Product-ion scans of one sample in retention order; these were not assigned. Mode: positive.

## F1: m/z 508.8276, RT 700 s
mz,rel_int
211.925,42
226.946,61
324.779,43
348.160,37
371.154,47
372.158,41
393.711,39
397.804,37
439.145,26
453.769,38
463.771,37
471.784,38
475.773,43
485.000,45
489.450,36
491.539,39
493.889,36
499.276,42
506.526,70
506.561,78
507.237,40
507.319,100

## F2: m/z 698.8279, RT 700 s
mz,rel_int
115.110,12
133.093,10
158.960,27
180.099,11
211.109,10
218.919,11
226.950,100
286.976,12
320.860,11
346.284,10
353.792,10
362.925,24
374.311,10
376.303,10
389.918,11
418.289,11
423.027,11
430.914,83
498.898,26
530.842,9
566.890,57
567.890,11
567.947,9
605.507,10
631.280,11
634.874,15
695.604,14
696.627,94

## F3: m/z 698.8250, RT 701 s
mz,rel_int
158.962,17
226.950,100
227.000,7
227.969,7
236.153,6
262.172,8
287.030,7
294.935,10
311.292,13
325.062,7
357.142,6
362.922,23
366.879,7
430.913,38
431.905,6
472.887,7
496.927,6
540.411,7
566.890,29
569.413,6
634.875,9
635.476,7
679.663,8
695.458,9
695.586,8
696.011,7
696.126,7
696.628,75

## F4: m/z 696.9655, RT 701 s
mz,rel_int
158.961,65
162.942,49
169.079,48
190.095,44
216.922,77
218.916,43
222.181,42
224.975,43
226.950,100
226.985,47
289.229,47
311.288,41
327.866,45
355.137,53
406.912,53
411.214,42
420.828,40
430.912,59
481.532,51
482.332,44
488.825,46
494.552,48
529.074,40
658.463,42
675.570,42
679.760,45
693.573,41
694.851,46

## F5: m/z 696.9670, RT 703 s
mz,rel_int
119.085,32
158.960,82
160.964,29
216.918,32
226.950,27
285.102,26
292.960,24
303.131,31
309.115,27
311.288,32
343.158,29
352.905,36
353.810,47
362.126,27
362.922,100
363.191,27
415.408,27
430.916,54
436.889,27
438.288,26
483.240,29
494.551,25
597.313,27
611.415,27
648.436,32
652.440,26
662.389,25
687.996,25

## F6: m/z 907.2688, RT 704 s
mz,rel_int
158.962,14
205.152,7
226.950,100
227.950,19
228.955,8
241.138,7
265.079,9
265.967,7
294.938,18
362.921,25
430.913,21
494.568,10
498.904,31
537.251,7
538.254,8
540.285,10
565.238,14
566.235,8
566.889,13
631.249,7
634.874,31
635.876,9
702.866,14
770.854,13
772.856,7
838.831,9
903.559,11
904.569,21

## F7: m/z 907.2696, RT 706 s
mz,rel_int
136.063,9
158.964,24
226.949,100
298.015,9
298.981,12
362.924,36
430.911,10
498.897,11
521.148,8
537.243,10
538.250,12
555.234,12
566.886,14
569.279,9
605.912,9
607.255,11
625.265,14
634.874,34
635.865,12
702.865,40
743.405,9
770.855,27
795.282,9
838.836,10
903.553,9
904.575,9
905.590,9
905.658,11

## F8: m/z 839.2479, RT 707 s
mz,rel_int
90.975,5
158.963,12
159.968,6
191.117,6
200.949,5
217.085,9
226.904,5
226.949,100
294.940,5
297.249,6
300.966,5
336.922,5
362.922,21
364.926,6
379.909,6
426.882,5
430.913,14
498.899,11
534.032,5
566.885,37
570.044,5
634.873,25
702.859,32
703.861,10
704.875,5
770.838,9
837.544,14
837.587,9

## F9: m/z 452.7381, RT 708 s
mz,rel_int
61.035,72
184.886,38
185.834,50
187.035,85
188.980,100
190.980,47
216.922,45
226.946,50
243.294,49
252.881,55
252.916,64
297.250,81
316.152,54
350.820,63
357.210,49
362.907,49
413.202,49
413.274,54
430.930,68
432.695,47
450.448,62
450.490,41

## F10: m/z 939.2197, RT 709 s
mz,rel_int
158.961,17
226.948,100
227.953,9
265.959,10
294.937,16
362.929,15
389.863,10
430.908,11
431.934,9
489.081,9
498.902,12
499.908,10
535.215,10
544.852,10
566.895,19
578.255,10
634.313,9
634.869,35
664.548,9
664.835,13
693.881,9
699.554,11
770.840,23
772.869,9
870.742,9
906.831,14
936.508,9
937.679,10

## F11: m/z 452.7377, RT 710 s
mz,rel_int
180.983,96
197.863,80
201.067,76
205.045,82
206.112,70
218.043,84
228.791,80
242.302,74
250.958,84
252.887,80
259.014,74
261.026,76
305.857,78
345.167,78
371.157,62
385.176,72
386.195,92
386.270,82
392.304,84
393.211,80
450.241,100
450.271,84
451.213,74

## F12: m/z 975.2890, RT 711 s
mz,rel_int
105.083,12
124.074,8
158.964,24
226.950,100
294.939,14
295.938,9
336.925,13
362.923,46
363.927,8
390.213,9
430.917,32
447.926,12
470.885,8
498.899,11
498.979,9
526.222,10
539.251,10
566.924,10
634.879,8
673.901,10
702.865,24
770.869,19
772.577,9
838.839,15
895.601,11
906.822,11
907.819,9
971.551,10

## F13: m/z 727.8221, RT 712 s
mz,rel_int
158.960,12
212.137,6
226.952,12
237.124,6
254.885,5
256.976,5
262.182,5
320.867,16
336.330,5
420.943,6
456.844,10
458.282,6
515.370,5
556.872,5
582.858,5
592.840,5
621.286,5
644.421,6
672.946,5
685.276,5
685.433,100
686.435,57
687.438,5
689.716,5
698.483,10
704.473,6
724.493,6
725.649,5

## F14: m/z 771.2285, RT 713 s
mz,rel_int
123.094,6
130.160,6
146.111,6
158.964,27
216.922,6
226.868,5
226.950,100
227.959,6
228.947,6
250.199,6
268.313,6
289.179,5
294.888,5
362.925,44
363.935,9
430.913,80
498.898,91
566.886,33
567.892,7
622.771,6
634.876,28
634.981,5
635.881,9
636.870,10
702.860,12
726.518,6
768.721,6
769.521,12

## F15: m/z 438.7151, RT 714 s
mz,rel_int
95.088,22
117.922,28
152.805,27
175.219,23
202.981,23
212.229,24
226.949,29
233.106,23
236.129,26
242.282,19
259.111,24
267.086,27
300.015,27
312.959,23
327.121,20
336.236,23
357.137,28
360.318,21
370.172,22
371.165,100
382.418,20
389.730,28
390.198,27
399.195,26
401.771,23
436.246,22
436.344,25
436.500,20

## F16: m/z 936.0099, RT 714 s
mz,rel_int
158.960,28
226.951,100
263.127,23
294.930,23
308.822,20
362.928,33
397.225,25
406.949,20
430.917,54
481.271,21
493.218,28
494.588,31
503.240,39
504.249,50
505.219,20
507.271,35
521.241,26
522.597,20
534.252,49
540.879,21
579.259,86
580.258,31
626.265,21
634.876,20
638.271,30
770.858,30
817.450,22
900.533,26

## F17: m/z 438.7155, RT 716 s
mz,rel_int
163.087,44
186.883,37
227.189,34
232.732,39
240.022,28
242.922,32
243.282,27
257.117,38
263.121,35
284.307,47
287.233,34
300.964,30
301.178,40
315.159,35
319.238,34
321.860,34
369.201,45
371.160,100
372.169,31
390.985,37
393.743,27
393.842,30
396.992,29
399.197,45
406.218,27
416.298,34
434.992,30
437.111,32

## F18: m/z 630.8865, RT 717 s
mz,rel_int
123.107,8
158.962,48
192.090,7
221.174,7
226.951,100
230.927,8
243.177,7
260.237,9
262.176,20
263.192,7
294.939,18
362.928,91
374.297,11
376.309,9
401.931,7
404.436,7
430.914,97
498.903,17
540.894,7
562.499,7
566.881,8
598.410,9
600.412,10
601.383,9
627.614,7
628.616,7
628.766,10
629.069,7

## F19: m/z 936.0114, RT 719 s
mz,rel_int
226.950,49
362.921,36
430.908,19
452.218,16
465.228,40
476.256,25
493.225,22
503.245,88
504.253,49
505.254,27
507.274,20
534.261,100
535.266,43
536.228,16
551.225,17
551.263,55
552.234,31
566.250,17
579.263,96
580.264,61
581.275,17
634.872,16
638.272,68
667.275,26
668.274,21
735.333,22
832.538,16
859.543,15

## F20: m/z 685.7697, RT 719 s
mz,rel_int
158.964,77
159.966,38
189.167,52
209.035,31
220.178,32
226.952,47
244.945,38
265.959,35
284.297,31
337.926,43
341.200,31
355.066,30
385.323,38
407.213,34
426.139,48
430.915,38
445.315,37
461.918,46
473.017,53
498.908,36
572.475,36
592.355,41
646.980,34
665.539,33
682.494,30
683.431,100
683.512,39
683.725,32

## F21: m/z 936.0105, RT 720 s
mz,rel_int
226.951,39
430.911,20
448.226,17
452.217,14
465.228,27
466.229,14
476.254,16
492.213,18
493.227,24
503.242,54
504.252,57
505.250,22
507.278,14
521.254,18
534.259,100
535.267,43
551.224,28
551.258,43
552.237,37
553.230,24
565.245,20
579.258,87
580.264,40
581.265,18
638.273,34
639.281,16
667.274,20
859.539,20

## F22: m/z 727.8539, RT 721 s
mz,rel_int
90.973,10
122.102,8
158.959,8
184.886,10
200.942,8
226.953,24
227.949,7
385.191,9
388.839,10
424.248,8
431.327,10
456.829,9
470.934,10
488.813,9
522.823,9
524.847,8
566.894,9
591.096,8
633.853,8
655.159,8
676.859,8
685.434,100
686.437,82
687.448,19
698.498,8
698.983,8
724.622,12
725.458,8

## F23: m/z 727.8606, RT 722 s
mz,rel_int
226.950,16
270.973,7
320.861,8
361.810,7
362.926,14
391.898,7
414.939,7
421.891,9
422.888,7
430.910,7
441.218,8
550.590,7
583.507,7
634.866,7
640.932,10
640.982,7
658.571,9
659.603,7
666.453,7
683.422,8
685.439,100
685.579,9
686.439,64
687.447,15
694.444,8
703.456,9
725.412,12
725.503,12

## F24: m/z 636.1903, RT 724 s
mz,rel_int
90.992,9
114.133,7
146.933,7
158.963,57
226.952,98
227.952,7
228.954,7
250.248,7
283.261,7
291.227,7
294.933,10
311.314,7
332.293,9
333.265,8
362.923,100
429.475,8
430.914,85
431.911,13
432.916,9
434.093,7
498.899,15
506.574,7
566.891,9
569.305,7
569.468,7
632.594,11
633.413,21
634.306,8

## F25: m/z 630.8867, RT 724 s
mz,rel_int
48.940,6
122.092,6
139.051,5
158.962,26
207.158,7
216.931,6
222.175,7
226.949,91
227.964,6
250.170,5
263.134,6
294.936,8
295.086,11
297.971,6
319.167,6
339.204,6
362.925,100
430.913,64
488.883,7
498.896,19
514.449,6
566.891,10
598.176,5
627.896,6
628.110,6
628.455,6
628.789,7
628.882,5

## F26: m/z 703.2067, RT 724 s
mz,rel_int
158.962,48
160.037,9
185.797,8
226.950,100
227.958,7
227.985,7
289.098,7
294.934,15
362.927,45
362.969,7
363.925,16
372.170,7
430.911,90
431.917,16
432.922,9
432.952,7
494.577,7
495.655,7
498.902,32
499.899,10
566.891,18
631.584,12
635.895,9
663.474,7
669.441,8
669.976,7
699.514,13
700.503,9

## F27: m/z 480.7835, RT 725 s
mz,rel_int
213.007,53
228.271,45
239.249,51
242.288,63
254.285,45
256.262,54
276.951,63
333.108,63
355.959,60
371.157,46
382.408,55
387.976,45
412.127,50
413.125,54
439.160,47
441.301,100
442.298,58
442.854,50
474.802,58
478.157,40
478.242,45
478.289,51
479.117,65
479.255,42

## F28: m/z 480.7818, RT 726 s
mz,rel_int
172.112,66
209.038,75
226.945,63
243.282,63
256.301,69
290.818,71
328.285,56
328.887,63
371.149,76
382.255,71
413.273,41
415.003,69
415.113,61
415.271,86
441.283,69
462.285,78
477.483,100
477.980,59
478.547,64
479.229,59

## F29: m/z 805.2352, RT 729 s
mz,rel_int
90.973,9
114.880,9
123.098,9
124.083,12
165.126,9
173.150,10
226.948,100
227.953,19
294.935,15
308.896,9
311.184,10
329.245,9
362.925,25
388.137,9
430.913,14
447.910,11
495.558,12
498.901,34
522.590,13
524.631,9
561.956,10
566.883,17
599.033,9
630.573,10
634.877,22
715.493,10
716.801,10
802.581,10

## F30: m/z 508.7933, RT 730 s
mz,rel_int
116.103,27
158.959,22
159.153,25
186.122,20
201.123,26
226.948,66
234.886,20
241.269,28
255.311,21
256.262,100
256.299,39
264.265,26
264.303,25
270.308,21
284.291,66
284.343,21
300.315,24
312.332,23
371.046,21
372.152,23
380.170,23
381.339,29
439.150,22
447.779,25
447.905,28
488.760,20
496.409,25
506.546,40

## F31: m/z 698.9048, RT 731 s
mz,rel_int
133.061,10
158.963,35
216.919,8
226.950,87
226.986,9
228.950,8
265.949,8
279.154,9
294.941,9
333.195,8
362.924,21
430.493,10
430.913,100
498.905,22
547.415,11
566.891,19
566.976,8
567.891,9
604.578,8
617.356,11
630.580,76
631.587,26
634.775,8
634.878,14
654.956,8
655.598,10
696.514,11
696.701,8

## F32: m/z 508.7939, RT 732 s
mz,rel_int
114.897,18
123.120,23
128.104,20
226.951,45
236.229,19
240.268,22
243.946,18
252.874,19
254.287,18
256.262,100
257.267,36
264.262,32
276.778,20
284.292,30
284.326,18
285.296,38
286.293,17
312.318,18
338.295,17
371.160,32
374.306,17
416.850,21
438.234,18
442.305,17
453.785,18
466.986,17
487.809,19
506.556,52

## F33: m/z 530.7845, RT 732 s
mz,rel_int
158.962,14
159.966,11
204.173,13
208.900,12
216.916,10
226.948,100
227.954,26
230.068,11
263.127,13
327.146,11
334.813,11
358.309,11
362.923,14
375.158,11
396.892,13
397.110,10
430.913,11
443.314,14
453.773,11
468.393,14
483.363,11
488.869,11
525.013,14
527.395,11
528.799,11
529.220,16

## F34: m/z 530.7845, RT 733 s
mz,rel_int
90.976,12
158.963,25
178.899,12
200.959,14
226.950,100
227.952,28
243.946,15
258.893,17
282.815,14
319.183,11
325.072,17
331.142,15
361.161,16
362.921,33
364.379,14
393.288,15
393.920,15
414.918,12
420.787,12
430.919,22
460.020,12
460.951,14
499.751,12
505.828,12
522.894,12
525.039,11
525.295,11
528.539,12

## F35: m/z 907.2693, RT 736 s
mz,rel_int
45.946,9
159.036,21
227.058,100
228.059,13
361.423,8
363.098,46
372.336,8
431.117,16
435.096,8
466.462,8
494.803,11
499.136,12
500.159,9
507.487,9
521.500,8
565.507,10
567.158,11
568.163,11
581.549,12
607.572,8
635.185,27
636.185,14
771.218,32
786.139,9
839.313,9
904.003,9
904.994,17
905.108,13

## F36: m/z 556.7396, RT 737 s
mz,rel_int
135.121,8
159.036,10
199.054,7
217.187,6
227.058,7
231.031,6
282.085,5
325.832,6
353.070,11
355.357,7
357.205,6
358.063,6
363.103,11
393.426,8
473.140,6
499.151,6
508.788,12
509.796,10
510.795,6
515.503,7
516.758,13
553.884,6
553.926,7
554.154,16
554.629,8
554.812,6
555.137,13
556.735,100

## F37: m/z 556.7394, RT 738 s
mz,rel_int
53.986,5
159.035,5
164.143,6
201.056,5
227.059,8
266.087,4
287.047,4
343.320,5
353.061,6
355.061,6
359.345,4
376.411,4
421.086,5
431.125,10
488.559,5
491.167,6
494.788,3
508.781,13
509.806,9
516.769,4
553.657,6
553.880,4
554.137,8
554.644,5
554.799,5
556.736,100

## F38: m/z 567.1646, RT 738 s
mz,rel_int
52.982,8
91.021,7
159.039,65
227.058,100
228.062,16
231.089,11
231.165,8
271.182,8
295.078,31
301.350,9
305.301,9
335.346,9
363.100,93
363.177,9
399.952,9
415.070,8
431.120,88
432.129,17
433.128,8
466.758,9
500.166,8
501.146,9
530.779,22
549.827,9
563.881,8
564.692,8
564.871,12
565.643,11

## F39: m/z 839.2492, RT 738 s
mz,rel_int
221.065,5
227.060,100
266.089,4
290.297,6
292.335,5
295.080,5
301.343,4
313.208,5
363.100,18
395.455,4
429.152,4
431.124,12
437.383,4
480.891,5
494.817,5
499.135,5
500.145,4
551.747,4
567.163,27
569.161,8
635.184,17
689.290,4
703.204,25
704.203,6
705.216,7
706.964,4
707.308,7
728.349,4

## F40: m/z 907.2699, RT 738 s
mz,rel_int
159.038,15
201.048,6
227.060,100
228.066,17
295.079,17
363.097,29
363.162,7
365.103,6
371.335,6
431.117,9
499.145,21
504.471,6
521.519,10
537.491,7
538.501,7
567.162,11
635.080,7
635.184,21
703.201,19
703.275,7
704.216,7
771.221,18
772.235,6
839.232,7
843.165,7
903.991,7
904.052,7
904.997,9

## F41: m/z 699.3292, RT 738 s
mz,rel_int
159.037,20
160.053,7
189.230,9
227.060,100
295.081,14
361.408,7
363.098,26
364.101,12
386.361,9
409.352,9
427.451,7
431.123,45
433.128,10
474.055,8
499.133,13
500.149,9
530.786,7
562.136,10
567.163,69
630.887,47
631.882,18
632.892,15
633.717,10
635.181,18
670.417,8
696.792,8
696.962,15
699.325,34

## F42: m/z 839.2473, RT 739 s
mz,rel_int
159.039,22
219.019,5
227.059,100
228.061,11
285.213,5
295.076,10
299.263,6
302.364,4
363.102,11
363.424,5
415.062,4
425.339,5
431.116,25
495.810,6
499.154,12
557.738,5
559.497,5
567.163,22
567.221,5
568.177,11
587.820,5
635.184,20
637.857,4
703.203,45
704.205,6
771.287,5
771.848,7
820.988,4

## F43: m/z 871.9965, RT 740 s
mz,rel_int
159.038,25
201.045,10
227.061,100
228.070,14
295.279,9
363.102,45
403.466,9
421.097,9
431.124,23
433.134,9
499.142,12
521.083,10
565.288,10
568.154,10
592.554,20
593.557,12
594.558,10
595.561,13
612.287,11
630.892,9
635.186,10
697.839,9
703.201,19
836.947,9
869.002,9
870.026,12
870.087,9
872.006,19

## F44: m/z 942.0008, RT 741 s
mz,rel_int
227.058,100
292.825,9
337.131,9
363.095,16
430.935,11
431.119,27
432.122,11
437.350,9
452.737,10
463.429,9
477.485,10
499.156,11
499.463,11
499.495,9
503.488,15
521.473,9
553.505,10
558.487,12
626.543,9
631.784,9
635.185,19
672.469,9
703.199,12
771.225,17
829.002,9
896.956,9
924.985,13
941.994,19

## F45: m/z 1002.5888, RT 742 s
mz,rel_int
159.042,13
227.059,45
227.092,10
244.055,11
271.099,8
358.837,7
363.098,13
379.073,8
400.187,7
421.449,7
431.122,11
457.417,8
490.061,8
494.802,100
495.810,35
496.815,10
499.139,13
508.835,7
516.134,7
558.519,7
585.044,7
609.018,7
641.571,14
703.211,11
771.216,10
801.765,7
839.280,9
872.180,7

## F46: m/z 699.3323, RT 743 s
mz,rel_int
82.110,7
159.042,37
188.192,9
221.945,10
227.060,100
228.068,11
255.240,7
285.059,7
288.966,8
363.098,28
363.136,7
364.107,13
408.419,8
430.176,7
431.122,65
491.119,8
499.141,17
499.246,8
511.024,8
567.165,78
588.168,7
630.880,36
631.880,12
635.184,17
696.668,7
696.904,7
697.782,14
699.329,15

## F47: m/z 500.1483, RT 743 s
mz,rel_int
116.105,6
159.038,13
227.059,100
228.064,7
229.069,17
266.100,6
295.081,7
363.102,22
365.092,6
389.041,6
409.437,5
441.448,7
456.557,6
496.812,12
497.580,6
497.809,20

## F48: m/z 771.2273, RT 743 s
mz,rel_int
159.040,27
227.059,100
228.063,10
263.244,4
363.099,37
364.109,5
365.106,8
405.095,4
410.339,4
424.907,4
431.121,64
432.132,7
473.301,5
495.349,5
499.141,89
500.143,7
513.365,5
545.532,4
567.163,31
569.179,8
586.773,4
631.884,4
635.179,33
703.201,9
705.192,5
727.835,5
761.691,4
769.210,4

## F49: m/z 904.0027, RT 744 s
mz,rel_int
159.038,26
220.269,8
227.058,100
228.060,14
295.081,12
328.277,9
363.095,33
431.117,29
431.203,8
466.786,9
494.805,13
499.139,23
503.488,11
537.508,13
538.509,15
539.506,11
540.514,8
565.519,13
567.159,13
568.148,8
606.573,8
625.569,12
635.178,30
703.210,15
771.221,21
772.221,13
839.242,8
903.999,27

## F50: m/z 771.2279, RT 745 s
mz,rel_int
143.001,4
159.037,29
163.076,4
201.042,7
227.058,100
227.106,7
265.220,4
363.101,25
365.101,5
379.084,8
431.120,45
432.121,6
474.934,5
497.180,4
499.141,40
500.145,6
501.146,5
567.159,36
568.167,6
635.181,22
635.242,5
636.185,6
703.206,15
704.223,9
705.234,5
706.979,11
711.861,4
769.156,6

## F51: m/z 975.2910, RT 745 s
mz,rel_int
93.006,9
133.093,10
159.036,15
159.198,10
224.221,9
227.058,100
295.043,9
295.080,18
363.100,56
380.096,8
408.092,8
431.121,39
439.354,10
466.758,56
467.764,16
538.181,9
567.169,12
635.196,14
703.203,42
704.198,8
705.207,9
771.220,29
839.245,24
907.265,28
907.333,16
909.282,10
941.331,11
972.123,9

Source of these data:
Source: Cyanobacteria
Instrument: maXis
Preparation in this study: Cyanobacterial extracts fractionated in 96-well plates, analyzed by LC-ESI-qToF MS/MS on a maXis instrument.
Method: LC-ESI-qToF MS/MS, maXis
Dataset: Cyanobacteria
Repository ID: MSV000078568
